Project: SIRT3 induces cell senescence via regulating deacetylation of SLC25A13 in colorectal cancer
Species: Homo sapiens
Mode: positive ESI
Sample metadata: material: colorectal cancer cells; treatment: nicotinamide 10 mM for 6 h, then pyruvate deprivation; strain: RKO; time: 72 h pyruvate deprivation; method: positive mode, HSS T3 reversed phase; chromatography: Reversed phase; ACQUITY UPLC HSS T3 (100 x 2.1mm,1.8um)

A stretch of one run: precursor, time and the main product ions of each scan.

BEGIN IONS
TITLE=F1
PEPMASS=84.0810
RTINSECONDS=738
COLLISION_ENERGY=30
84.0810 57
56.0502 100
53.0028 10
END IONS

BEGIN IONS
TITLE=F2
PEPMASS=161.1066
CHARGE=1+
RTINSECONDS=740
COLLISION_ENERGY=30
161.1067 100
146.0833 2
END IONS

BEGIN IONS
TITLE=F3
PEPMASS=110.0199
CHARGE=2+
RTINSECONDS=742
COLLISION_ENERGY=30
131.9738 15
113.9635 25
99.5124 4
98.5122 23
97.0096 12
96.0095 20
88.0044 13
87.5059 4
87.0043 100
77.9990 8
END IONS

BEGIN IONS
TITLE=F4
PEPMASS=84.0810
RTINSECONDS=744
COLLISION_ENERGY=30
84.0811 80
69.0458 8
56.0501 100
53.0029 16
END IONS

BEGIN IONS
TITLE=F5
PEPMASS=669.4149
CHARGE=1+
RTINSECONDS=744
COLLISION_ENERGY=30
669.4153 100
199.0927 1
END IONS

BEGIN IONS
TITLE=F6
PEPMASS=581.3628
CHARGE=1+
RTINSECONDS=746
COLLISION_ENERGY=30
581.3637 100
171.0624 1
END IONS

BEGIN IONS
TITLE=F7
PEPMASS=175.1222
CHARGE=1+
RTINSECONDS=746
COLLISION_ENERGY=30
175.1224 100
146.0832 3
END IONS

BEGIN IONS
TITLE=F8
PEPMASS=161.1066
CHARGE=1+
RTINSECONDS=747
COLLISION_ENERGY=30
161.1067 100
146.0830 2
END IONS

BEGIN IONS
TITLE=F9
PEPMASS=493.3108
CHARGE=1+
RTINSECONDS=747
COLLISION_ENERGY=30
493.3117 100
381.1868 1
184.0726 2
171.0622 1
155.0672 1
104.1070 1
54.9244 1
END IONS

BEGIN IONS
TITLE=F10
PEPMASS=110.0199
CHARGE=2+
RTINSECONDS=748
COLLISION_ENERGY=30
131.9738 13
113.9635 24
98.5121 23
97.0096 8
96.0095 19
88.0044 8
87.5059 6
87.0043 100
77.9991 8
END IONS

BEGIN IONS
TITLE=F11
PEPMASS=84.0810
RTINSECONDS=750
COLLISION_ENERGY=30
84.0811 100
71.9294 9
71.0410 8
56.0502 78
53.0026 15
END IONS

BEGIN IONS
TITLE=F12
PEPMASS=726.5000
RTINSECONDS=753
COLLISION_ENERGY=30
726.4989 60
685.4324 9
668.4248 9
667.4217 34
544.4350 6
543.4304 33
521.4516 15
364.2551 6
363.2864 16
337.2718 5
184.0726 100
146.9811 94
121.1009 5
109.1011 6
97.1013 4
95.0856 11
93.0701 4
86.0967 48
85.1015 5
83.0858 6
81.0702 10
71.0860 8
69.0703 8
67.0547 7
57.0705 9
END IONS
